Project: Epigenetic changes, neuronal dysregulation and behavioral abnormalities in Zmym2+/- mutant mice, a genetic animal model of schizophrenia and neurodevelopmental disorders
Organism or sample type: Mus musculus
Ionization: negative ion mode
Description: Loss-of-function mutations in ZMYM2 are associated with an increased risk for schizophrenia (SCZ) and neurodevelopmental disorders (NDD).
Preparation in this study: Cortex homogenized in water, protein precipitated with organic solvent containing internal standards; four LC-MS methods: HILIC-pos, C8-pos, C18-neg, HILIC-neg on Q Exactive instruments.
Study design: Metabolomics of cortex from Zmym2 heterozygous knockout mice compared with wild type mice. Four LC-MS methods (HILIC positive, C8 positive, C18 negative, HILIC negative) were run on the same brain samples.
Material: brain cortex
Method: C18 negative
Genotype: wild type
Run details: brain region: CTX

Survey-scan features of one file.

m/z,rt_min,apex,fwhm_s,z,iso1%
447.817,0.91,2.2e6,2,-,-
461.046,0.91,1.9e6,3,-,-
404.059,0.91,1.9e6,3,-,-
462.920,0.91,1.9e6,2,-,-
253.049,0.91,1.4e6,2,-,-
223.001,0.91,1.3e6,2,-,-
779.080,0.91,1.2e6,1,-,-
469.059,0.91,1.2e6,2,-,-
530.067,0.91,1.1e6,2,-,-
431.036,0.91,1.0e6,2,-,-
736.986,0.91,9.8e5,2,-,-
470.046,0.91,9.7e5,3,-,-
282.038,0.91,8.6e5,3,-,-
103.003,0.91,8.3e5,2,-,-
197.979,0.91,8.2e5,6,-,-
587.017,0.91,7.3e5,2,-,-
706.975,0.91,7.0e5,2,-,-
608.998,0.91,6.9e5,3,-,-
605.863,0.91,6.0e5,3,-,-
439.049,0.91,5.6e5,3,-,-
152.995,0.91,3.2e6,2,-,-
398.025,0.91,3.1e6,2,-,-
307.007,0.91,2.5e6,2,-,-
178.940,0.91,2.2e6,2,-,-
80.963,0.91,1.9e6,2,-,-
302.533,0.91,1.5e6,3,-,-
175.037,0.91,1.4e6,3,-,-
323.028,0.91,1.4e6,2,-,-
328.931,0.91,9.4e5,2,-,-
379.027,0.91,9.3e5,2,-,-
436.965,0.91,9.3e5,2,-,-
248.956,0.91,9.3e5,2,-,-
624.799,0.91,8.2e5,3,-,-
435.829,0.91,8.0e5,3,-,-
275.017,0.91,7.4e5,2,-,-
296.977,0.91,7.3e5,3,-,-
371.014,0.91,6.9e5,3,-,-
544.923,0.91,6.1e5,3,-,-
192.990,0.91,6.1e5,2,-,-
491.057,0.91,5.2e5,2,-,-
711.785,0.91,4.6e5,2,-,-
80.965,0.91,4.5e5,5,-,-
298.993,0.92,1.9e6,2,-,-
484.902,0.92,1.4e6,3,-,-
361.017,0.92,1.1e6,2,-,-
261.037,0.92,9.9e5,2,-,-
451.001,0.92,8.7e5,3,-,-
421.038,0.92,8.7e5,8,-,-
185.012,0.92,8.2e5,2,-,-
349.053,0.92,7.5e5,2,-,-
152.002,0.92,6.4e5,3,-,-
426.908,0.92,5.7e5,3,-,-
252.966,0.92,5.2e5,4,-,-
316.034,0.92,4.6e5,2,-,-
198.917,0.92,2.1e6,3,-,-
526.822,0.92,1.5e6,3,-,-
446.947,0.92,1.2e6,4,-,-
519.837,0.92,8.7e5,2,-,-
348.970,0.92,8.2e5,6,-,-
249.873,0.92,5.7e5,1,-,-
226.996,0.92,5.5e5,4,-,-
598.844,0.92,5.3e5,2,-,-
92.227,0.92,5.2e5,3,-,-
213.017,0.92,4.5e5,3,-,-
386.926,0.92,2.4e6,3,-,-
178.965,0.92,1.5e6,6,-,-
94.981,0.92,1.2e6,3,-,-
510.858,0.92,9.6e5,3,-,-
612.146,0.92,5.9e5,1,-,-
164.986,0.92,5.7e5,3,-,-
250.950,0.93,1.1e6,3,-,-
268.960,0.93,7.6e5,4,-,-
222.955,0.93,2.5e6,3,-,-
208.976,0.93,2.3e6,4,-,-
136.891,0.93,2.3e6,3,-,-
132.946,0.93,2.3e6,2,-,-
240.965,0.93,1.1e6,5,-,-
134.943,0.93,1.0e6,2,-,-
212.971,0.93,8.2e5,6,-,-
330.870,0.93,7.7e5,2,-,-
206.960,0.93,6.3e5,2,-,-
312.859,0.93,3.8e5,2,-,-
150.970,0.94,2.8e6,5,-,-
166.965,0.94,1.5e6,3,-,-
135.894,0.94,8.6e5,4,-,-
186.970,0.94,5.0e5,3,-,-
137.891,0.94,4.8e5,1,-,-
250.859,0.94,4.0e5,2,-,-
132.900,0.94,4.0e5,2,-,-
381.811,0.94,3.8e5,2,-,-
434.863,0.94,3.5e5,2,-,-
126.987,0.94,4.5e5,3,-,-
154.928,0.95,1.5e6,2,-,-
206.869,0.95,4.6e5,2,-,-
236.971,0.95,2.6e6,6,-,-
92.928,0.95,7.8e5,2,-,-
225.974,0.95,6.2e5,4,-,-
336.887,0.95,5.0e5,3,-,-
94.925,0.95,4.9e5,2,-,-
156.925,0.95,4.9e5,2,-,-
